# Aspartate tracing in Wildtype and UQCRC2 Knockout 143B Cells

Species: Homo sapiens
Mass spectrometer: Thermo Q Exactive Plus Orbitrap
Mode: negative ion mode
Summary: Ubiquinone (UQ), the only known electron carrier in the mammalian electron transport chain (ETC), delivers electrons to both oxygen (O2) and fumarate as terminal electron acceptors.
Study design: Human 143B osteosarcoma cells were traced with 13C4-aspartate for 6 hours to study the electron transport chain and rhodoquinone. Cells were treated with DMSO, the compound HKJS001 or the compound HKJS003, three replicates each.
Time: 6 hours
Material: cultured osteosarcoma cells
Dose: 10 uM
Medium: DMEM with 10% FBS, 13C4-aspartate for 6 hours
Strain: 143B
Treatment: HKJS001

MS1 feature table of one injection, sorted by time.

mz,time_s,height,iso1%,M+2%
136.990,247,2.5e4,-,-
115.039,248,2.1e5,-,-
252.087,248,3.9e4,-,-
179.055,248,2.8e4,-,-
91.039,248,2.4e4,-,-
172.957,250,5.9e4,-,-
125.899,250,4.4e4,-,-
134.864,250,3.2e4,-,-
201.149,250,2.9e4,-,-
157.058,250,2.4e4,-,-
140.034,250,2.3e4,-,-
220.100,251,1.1e5,-,-
105.044,251,6.4e4,-,-
130.040,251,4.8e4,-,-
118.040,251,4.0e4,-,-
186.084,251,2.5e4,-,-
105.054,253,2.5e4,-,-
167.835,253,2.4e4,-,-
111.080,253,2.3e4,-,-
108.020,254,4.4e4,-,-
152.034,254,2.7e4,-,-
141.018,254,2.7e4,-,-
77.968,254,2.6e4,-,-
198.953,254,2.6e4,-,-
93.030,256,3.3e4,-,-
178.086,256,2.7e4,-,-
230.985,256,2.5e4,-,-
114.935,257,4.5e4,-,-
214.189,257,2.9e4,-,-
130.040,259,5.9e4,-,-
118.040,259,5.8e4,-,-
125.899,259,3.9e4,-,-
91.039,259,2.3e4,-,-
112.984,260,1.3e5,-,-
121.051,260,4.3e4,-,-
149.059,260,3.1e4,-,-
157.115,262,7.8e4,-,-
136.050,262,2.8e4,-,-
115.002,262,2.7e4,-,-
129.037,262,2.7e4,-,-
